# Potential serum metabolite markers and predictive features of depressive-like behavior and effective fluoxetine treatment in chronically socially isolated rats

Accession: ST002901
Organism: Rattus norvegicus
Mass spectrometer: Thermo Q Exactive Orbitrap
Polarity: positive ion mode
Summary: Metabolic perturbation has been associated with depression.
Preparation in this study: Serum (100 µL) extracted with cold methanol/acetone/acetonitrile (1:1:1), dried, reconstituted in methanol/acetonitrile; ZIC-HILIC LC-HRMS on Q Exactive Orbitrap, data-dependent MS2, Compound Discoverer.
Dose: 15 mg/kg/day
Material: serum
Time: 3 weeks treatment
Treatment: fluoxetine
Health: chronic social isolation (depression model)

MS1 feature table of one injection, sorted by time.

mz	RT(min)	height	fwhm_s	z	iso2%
118.0861	22.95	1.1e6	135	-	-
196.0165	22.95	7.0e5	30	1	-
132.1017	22.95	5.9e5	43	-	-
125.0151	22.95	4.9e5	413	-	-
241.0991	22.95	4.6e5	860	-	-
74.0600	22.95	4.6e5	50	-	-
180.0215	22.95	4.5e5	26	-	-
166.0415	22.95	4.5e5	860	-	-
171.1489	22.95	4.5e5	808	-	-
180.9895	22.95	4.5e5	30	1	12
110.0199	22.95	3.8e5	26	-	-
141.9580	22.95	3.6e5	30	-	-
195.1225	22.95	3.5e5	834	-	-
153.0107	22.95	3.4e5	30	1	6
169.9770	22.95	2.9e5	30	-	-
155.9736	22.95	2.5e5	30	-	-
195.0052	22.95	2.5e5	30	1	13
194.1173	22.95	2.4e5	870	-	-
157.0057	22.95	1.9e5	30	-	-
152.9946	22.95	1.7e5	30	-	-
209.0538	22.95	1.7e5	535	-	-
201.9906	22.95	1.7e5	40	-	-
128.9505	22.95	1.6e5	30	-	-
113.9632	22.95	1.6e5	33	-	-
137.9872	22.95	1.5e5	30	-	-
127.0121	22.95	1.5e5	525	-	-
209.9457	22.95	1.1e5	43	-	-
111.9842	22.95	9.0e4	30	-	-
342.9302	22.95	9.0e4	20	-	-
183.9852	22.95	8.7e4	30	-	-
213.9825	22.95	8.6e4	43	-	-
238.1115	22.95	8.4e4	455	-	-
97.9681	22.95	7.9e4	30	-	-
179.0138	22.95	6.6e4	30	-	-
222.0159	22.95	6.2e4	27	-	-
331.9141	22.95	6.1e4	23	-	-
136.9998	22.95	6.0e4	33	-	-
216.0063	22.95	5.8e4	36	-	-
227.0835	22.95	5.6e4	502	-	-
84.0661	22.95	5.6e4	63	-	-
172.9560	22.95	5.2e4	46	-	-
155.9907	22.95	5.1e4	40	-	-
222.0676	22.95	4.4e4	413	-	-
230.2111	22.95	4.3e4	228	-	-
189.0462	22.95	3.9e4	112	-	-
194.0212	22.95	3.8e4	23	-	-
287.8882	22.95	3.8e4	20	-	-
402.9011	22.95	3.8e4	43	-	-
355.8754	22.95	3.8e4	20	-	-
215.1249	22.95	3.6e4	393	-	-
194.0372	22.95	3.4e4	20	-	-
249.1050	22.95	3.3e4	241	-	-
301.9038	22.95	3.3e4	17	-	-
130.5332	22.95	3.2e4	16	-	-
110.5216	22.95	3.1e4	33	-	-
250.9718	22.95	2.9e4	30	-	-
318.8857	22.95	2.9e4	27	-	-
164.1068	22.95	2.9e4	106	-	-
372.9405	22.95	2.9e4	27	-	-
326.9192	22.95	2.2e4	20	-	-
178.0262	22.95	2.2e4	27	-	-
496.3384	22.95	2.1e4	20	-	-
89.5065	22.95	2.1e4	30	-	-
238.0269	23.01	2.0e5	26	-	-
328.9145	23.01	1.9e5	23	-	-
129.9584	23.01	4.7e4	27	-	-
215.0110	23.01	2.6e4	23	-	-
109.0222	23.01	2.4e4	36	-	-
358.8748	23.01	2.2e4	20	-	-
167.9817	23.01	2.1e4	23	-	-
61.0286	23.12	2.5e5	13	-	-
83.0804	23.12	3.9e4	30	-	-
240.1007	23.12	3.9e4	40	-	-
116.0800	23.12	2.9e4	330	-	-
90.0912	23.17	8.0e5	281	-	-
90.0548	23.17	5.0e5	47	-	-
89.0790	23.17	7.2e4	505	-	-
144.0653	23.17	4.5e4	135	-	-
238.1150	23.17	2.8e4	512	-	-
75.0916	23.23	2.2e5	20	-	-
150.0911	23.23	2.4e4	268	-	-
112.0392	23.23	2.1e4	172	-	-
240.1056	23.34	9.5e4	535	-	-
189.0730	23.34	6.8e4	185	-	-
239.0968	23.34	5.2e4	100	-	-
209.1379	23.34	5.1e4	426	-	-
83.0407	23.34	3.7e4	23	-	-
123.0913	23.34	3.1e4	13	-	-
226.1643	23.34	2.8e4	89	-	-
234.9272	23.34	2.6e4	86	-	-
235.0893	23.34	2.3e4	214	-	-
128.1432	23.34	2.2e4	455	-	-
259.0896	23.34	2.1e4	86	-	-
130.1225	23.34	2.1e4	288	-	-
83.0764	23.34	2.0e4	33	-	-
239.0891	23.34	2.0e4	23	-	-
116.0704	23.56	5.5e5	33	-	-
83.0804	23.56	4.0e4	63	-	-
149.0231	23.56	2.0e4	76	-	-
90.0912	23.62	6.9e5	99	-	-
